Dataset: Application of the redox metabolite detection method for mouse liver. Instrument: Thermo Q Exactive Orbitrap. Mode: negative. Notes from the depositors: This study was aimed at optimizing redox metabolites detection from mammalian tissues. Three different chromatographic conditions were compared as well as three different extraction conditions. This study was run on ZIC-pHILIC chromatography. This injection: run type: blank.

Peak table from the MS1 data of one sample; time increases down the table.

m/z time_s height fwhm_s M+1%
348.883 148 1.3e4 18 -
239.129 148 1.3e4 17 -
315.058 148 1.2e4 11 -
341.206 148 1.1e4 6 -
194.940 150 2.4e4 62 -
251.165 150 2.1e4 3 -
163.077 150 2.1e4 54 -
268.924 150 2.0e4 8 -
83.014 150 1.6e4 18 -
183.139 150 1.6e4 29 -
96.009 151 2.2e4 15 -
213.016 151 1.8e4 6 -
151.051 151 1.8e4 21 -
235.134 151 1.5e4 6 -
112.015 151 1.1e4 6 -
254.919 151 1.1e4 6 -
236.174 153 1.9e4 9 -
119.050 153 1.5e4 8 -
420.856 153 1.3e4 5 -
169.135 153 1.2e4 11 -
440.861 153 1.2e4 24 -
126.056 153 1.1e4 8 -
416.843 154 2.2e4 6 -
272.883 154 2.1e4 3 -
108.046 154 1.6e4 11 -
126.092 154 1.6e4 6 -
247.170 154 1.2e4 9 -
114.020 156 2.5e4 21 -
225.150 156 2.4e4 8 -
187.061 156 1.8e4 18 -
201.077 156 1.8e4 8 -
167.058 156 1.5e4 17 -
126.020 156 1.4e4 6 -
166.051 156 1.4e4 12 -
213.113 156 1.3e4 6 -
173.958 156 1.3e4 8 -
328.925 156 1.2e4 30 -
86.025 157 2.0e4 15 -
123.045 157 1.8e4 14 -
141.056 157 1.8e4 24 -
181.992 157 1.7e4 23 -
291.160 157 1.3e4 8 -
89.043 157 1.2e4 11 -
236.979 159 1.4e4 6 -
236.125 159 1.1e4 5 -
140.035 160 1.8e4 14 -
191.129 160 1.3e4 12 -
211.145 160 1.3e4 6 -
259.955 160 1.3e4 8 -
119.050 162 1.7e4 14 -
236.078 162 1.6e4 14 -
312.011 162 1.5e4 5 -
166.044 162 1.4e4 9 -
126.092 162 1.2e4 9 -
85.004 162 1.2e4 18 -
207.945 163 2.3e4 63 -
154.015 163 2.0e4 35 -
139.077 163 1.8e4 15 -
97.041 163 1.4e4 6 -
251.148 163 1.4e4 8 -
420.855 163 1.4e4 5 -
398.874 163 1.4e4 6 -
167.108 163 1.3e4 18 -
277.218 165 1.8e4 6 -
102.064 165 1.7e4 11 -
186.115 165 1.5e4 12 -
197.155 165 1.5e4 23 -
114.056 165 1.3e4 6 -
125.024 166 2.2e4 83 -
213.150 166 1.9e4 8 -
94.030 166 1.5e4 26 -
490.874 166 1.2e4 8 -
379.882 166 1.2e4 6 -
163.040 168 2.0e4 20 -
172.970 168 1.8e4 8 -
201.077 168 1.7e4 41 -
372.067 168 1.7e4 6 -
126.020 168 1.6e4 29 -
240.059 168 1.6e4 7 -
350.126 168 1.1e4 5 -
97.030 169 1.9e4 29 -
116.035 169 1.4e4 8 -
431.031 169 1.2e4 14 -
336.869 169 1.2e4 4 -
170.082 171 2.4e4 35 -
131.036 171 2.4e4 20 -
122.036 171 1.7e4 26 -
113.097 171 1.6e4 18 -
105.960 171 1.4e4 8 -
259.955 171 1.3e4 6 -
188.093 171 1.3e4 17 -
215.093 171 1.2e4 6 -
341.207 171 1.2e4 3 -
123.020 171 1.1e4 14 -
107.036 172 2.4e4 11 -
275.169 172 2.2e4 14 -
181.087 172 1.5e4 14 -
164.955 172 1.2e4 6 -
125.097 174 2.4e4 56 -
321.896 174 1.7e4 6 -
83.014 174 1.6e4 11 -
187.061 174 1.4e4 9 -
180.034 175 2.1e4 24 -
183.968 175 1.8e4 15 -
213.150 175 1.8e4 6 -
142.051 175 1.6e4 12 -
166.044 175 1.6e4 12 -
194.989 175 1.5e4 20 -
126.093 175 1.5e4 8 -
229.145 175 1.4e4 5 -
409.167 175 1.2e4 14 -
214.190 175 1.2e4 8 -
165.056 175 1.2e4 11 -
236.125 175 1.1e4 18 -
416.842 177 2.2e4 7 -
180.990 177 2.2e4 18 -
221.118 177 1.9e4 11 -
123.009 177 1.9e4 9 -
130.096 177 1.8e4 20 -
236.979 177 1.5e4 15 -
191.129 177 1.4e4 11 -
359.892 177 1.3e4 18 -
250.948 177 1.3e4 10 -
236.105 178 2.4e4 9 -
136.974 178 2.3e4 36 -
94.977 178 2.0e4 26 -
85.004 178 1.7e4 9 -
134.973 178 1.3e4 8 -
490.874 178 1.2e4 6 -
166.051 180 1.4e4 21 -
307.195 180 1.3e4 6 -
206.163 180 1.2e4 8 -
199.061 180 1.2e4 6 -
90.010 180 1.1e4 6 -
149.061 181 2.3e4 12 -
699.482 181 1.6e4 11 -
139.015 181 1.5e4 8 -
373.064 181 1.4e4 5 -
455.321 181 1.4e4 5 -
227.165 181 1.1e4 6 -
285.271 181 1.1e4 12 -
157.051 183 2.4e4 15 -
221.155 183 2.3e4 11 -
251.096 183 1.9e4 12 -
130.051 183 1.8e4 44 -
186.115 183 1.6e4 14 -
102.064 183 1.6e4 14 -
83.050 183 1.3e4 15 -
230.986 183 1.3e4 9 -
167.072 184 1.9e4 15 -
339.327 184 1.8e4 12 -
197.155 184 1.7e4 8 -
194.940 184 1.7e4 8 -
403.265 184 1.6e4 3 -
172.106 184 1.6e4 20 -
358.881 184 1.5e4 11 -
195.139 184 1.3e4 8 -
80.012 186 2.4e4 45 -
162.093 186 2.0e4 36 -
168.050 186 2.0e4 18 -
431.031 186 1.7e4 9 -
107.036 186 1.5e4 6 -
194.989 186 1.3e4 6 -
291.160 187 1.9e4 3 -
251.202 187 1.8e4 9 -
180.958 187 1.6e4 23 -
235.954 187 1.6e4 27 -
248.973 187 1.6e4 14 -
94.038 187 1.6e4 8 -
113.036 187 1.5e4 8 -
130.087 189 2.4e4 14 -
130.993 189 2.0e4 24 -
77.970 189 1.7e4 20 -
83.014 189 1.6e4 9 -
236.079 189 1.3e4 11 -
240.059 189 1.2e4 5 -
250.152 189 1.2e4 5 -
180.034 190 2.5e4 69 -
213.150 190 1.5e4 8 -
336.870 190 1.3e4 8 -
116.035 192 2.0e4 11 -
160.062 192 1.9e4 26 -
181.087 192 1.6e4 9 -
114.020 192 1.6e4 11 -
278.176 192 1.4e4 6 -
130.096 192 1.4e4 14 -
313.175 192 1.3e4 28 -
376.862 192 1.1e4 9 -
166.958 193 2.2e4 41 -
170.082 193 2.2e4 18 -
268.924 193 1.9e4 11 -
305.249 193 1.8e4 12 -
166.044 193 1.8e4 11 -
163.004 193 1.5e4 6 -
239.129 193 1.3e4 11 -
140.035 195 2.1e4 11 -
166.066 195 2.0e4 35 -
134.973 195 1.5e4 21 -
166.015 195 1.3e4 6 -
84.991 195 1.3e4 12 -
170.997 195 1.2e4 9 -
323.169 195 1.1e4 11 -
141.056 196 2.2e4 32 -
123.009 196 1.9e4 8 -
94.030 196 1.6e4 6 -
353.343 196 1.2e4 11 -
236.096 198 2.0e4 18 -
280.207 198 1.8e4 11 -
126.092 198 1.7e4 8 -
315.058 198 1.5e4 15 -
212.075 199 2.4e4 11 -
125.900 199 2.1e4 9 -
126.020 199 1.6e4 14 -
279.163 199 1.3e4 8 -
109.029 199 1.2e4 8 -
248.973 201 2.0e4 6 -
107.036 201 1.9e4 12 -
94.977 201 1.8e4 6 -
197.155 201 1.6e4 21 -
482.349 201 1.5e4 20 -
336.899 201 1.5e4 29 -
312.011 201 1.4e4 12 -
250.153 201 1.3e4 5 -
303.233 201 1.2e4 14 -
236.979 201 1.2e4 6 -
240.205 201 1.2e4 3 -
420.855 201 1.1e4 11 -
267.144 202 2.2e4 6 -
163.077 202 2.0e4 32 -
253.145 202 1.8e4 20 -
188.093 202 1.7e4 8 -
142.051 202 1.7e4 14 -
132.929 202 1.5e4 9 -
179.071 202 1.4e4 17 -
163.040 202 1.3e4 11 -
295.138 202 1.3e4 12 -
83.025 202 1.2e4 17 -
144.992 202 1.2e4 6 -
84.991 204 2.1e4 18 -
187.061 204 2.0e4 50 -
143.035 204 1.9e4 33 -
130.087 204 1.8e4 20 -
86.025 204 1.8e4 33 -
114.020 204 1.8e4 6 -
197.082 204 1.5e4 21 -
213.113 204 1.4e4 18 -
138.056 204 1.3e4 15 -
377.984 204 1.1e4 6 -
167.058 205 2.4e4 6 -
116.072 205 1.8e4 20 -
130.051 205 1.8e4 9 -
213.150 205 1.8e4 21 -
207.945 205 1.6e4 9 -
358.881 205 1.5e4 15 -
123.045 205 1.5e4 8 -
230.986 205 1.3e4 15 -
224.028 205 1.2e4 6 -
94.977 207 1.9e4 8 -
178.096 207 1.5e4 9 -
292.192 208 2.0e4 12 -
395.390 208 2.0e4 12 -
250.948 208 1.7e4 6 -
219.940 208 1.7e4 33 -
173.958 208 1.6e4 33 -
355.188 208 1.3e4 5 -
442.834 208 1.3e4 5 -
343.899 208 1.2e4 15 -
211.170 208 1.2e4 9 -
72.970 208 1.2e4 8 -
112.999 210 2.5e4 18 -
212.075 210 2.0e4 23 -
123.009 210 1.7e4 9 -
102.064 210 1.6e4 21 -
154.015 210 1.5e4 12 -
251.202 210 1.4e4 14 -
236.979 212 1.6e4 12 -
153.031 212 1.2e4 12 -
151.051 213 1.9e4 50 -
183.968 213 1.8e4 8 -
126.092 213 1.5e4 11 -
221.155 213 1.5e4 9 -
368.362 213 1.3e4 9 -
328.926 213 1.2e4 11 -
169.000 215 2.1e4 15 -
94.038 215 1.5e4 11 -
112.004 215 1.5e4 6 -
305.249 215 1.5e4 17 -
353.216 215 1.3e4 20 -
492.871 215 1.2e4 6 -
134.973 216 1.8e4 6 -
122.036 216 1.8e4 35 -
123.045 216 1.6e4 20 -
107.036 216 1.6e4 17 -
186.115 216 1.5e4 14 -
74.994 216 1.5e4 11 -
207.103 216 1.3e4 9 -
377.238 216 1.2e4 14 -
309.153 216 1.2e4 5 -
120.046 216 1.2e4 11 -
207.945 218 2.5e4 12 -
223.076 218 2.1e4 8 -
186.983 218 1.4e4 6 -
251.149 218 1.2e4 5 -
291.928 218 1.1e4 9 -
114.020 219 1.8e4 42 -
183.139 219 1.6e4 23 -
170.997 219 1.4e4 6 -
341.206 219 1.1e4 18 -
299.913 219 1.1e4 6 -
162.093 221 2.1e4 41 -
295.207 221 1.7e4 18 -
191.129 221 1.7e4 14 -
236.079 221 1.4e4 14 -
85.004 221 1.4e4 9 -
416.843 221 1.3e4 9 -
482.349 221 1.2e4 9 -
490.874 221 1.2e4 6 -
123.009 222 2.2e4 6 -
242.176 222 1.8e4 6 -
225.150 222 1.6e4 8 -
119.050 222 1.6e4 23 -
83.025 222 1.5e4 14 -
295.138 222 1.4e4 8 -
323.169 222 1.3e4 5 -
373.063 222 1.2e4 12 -
376.862 222 1.1e4 21 -
130.087 224 2.4e4 6 -
130.096 224 1.7e4 15 -
130.993 224 1.7e4 18 -
251.165 224 1.5e4 14 -
167.108 224 1.4e4 8 -
125.900 224 1.3e4 18 -
277.217 224 1.3e4 45 -
172.106 224 1.2e4 11 -
105.960 224 1.2e4 8 -
431.031 224 1.1e4 12 -
180.989 225 2.4e4 17 -
154.943 225 2.3e4 91 -
94.984 225 2.3e4 8 -
235.954 225 2.2e4 12 -
125.024 225 2.0e4 33 -
166.958 225 1.8e4 9 -
183.968 225 1.8e4 9 -
522.323 225 1.7e4 5 -
699.482 225 1.7e4 17 -
179.072 225 1.5e4 9 -
167.072 225 1.3e4 8 -
236.096 227 2.4e4 8 -
145.087 227 2.3e4 41 -
221.118 227 1.5e4 6 -
235.134 227 1.3e4 9 -
134.973 227 1.3e4 8 -
315.058 227 1.3e4 5 -
403.265 227 1.2e4 11 -
328.879 228 1.7e4 12 -
259.955 228 1.4e4 9 -
353.216 228 1.3e4 6 -
213.114 228 1.2e4 8 -
299.914 228 1.2e4 12 -
425.258 228 1.1e4 6 -
181.992 228 1.1e4 8 -
160.970 230 1.7e4 11 -
213.150 230 1.3e4 15 -
101.981 231 2.1e4 26 -
192.103 231 1.7e4 12 -
336.899 231 1.7e4 18 -
279.907 231 1.7e4 5 -
132.930 231 1.6e4 9 -
396.961 231 1.5e4 13 -
173.118 231 1.5e4 11 -
236.979 231 1.5e4 6 -
226.181 231 1.3e4 8 -
355.188 231 1.3e4 5 -
180.958 233 1.8e4 18 -
206.163 233 1.6e4 9 -
409.167 233 1.5e4 17 -
166.015 233 1.4e4 17 -
285.271 233 1.3e4 9 -
197.082 233 1.2e4 6 -
153.992 234 2.1e4 62 -
464.992 234 1.7e4 5 -
167.071 234 1.7e4 6 -
380.863 234 1.5e4 6 -
166.051 234 1.4e4 20 -
377.237 234 1.2e4 6 -
460.848 234 1.2e4 14 -
80.012 236 2.3e4 32 -
94.977 236 2.2e4 26 -
348.883 236 1.7e4 16 -
170.997 236 1.5e4 8 -
230.986 236 1.5e4 5 -
163.077 236 1.5e4 15 -
211.145 236 1.4e4 12 -
313.910 236 1.2e4 5 -
154.015 237 2.1e4 21 -
116.035 237 1.9e4 21 -
123.057 237 1.8e4 26 -
289.891 237 1.2e4 9 -
221.119 239 1.7e4 12 -
130.096 239 1.7e4 17 -
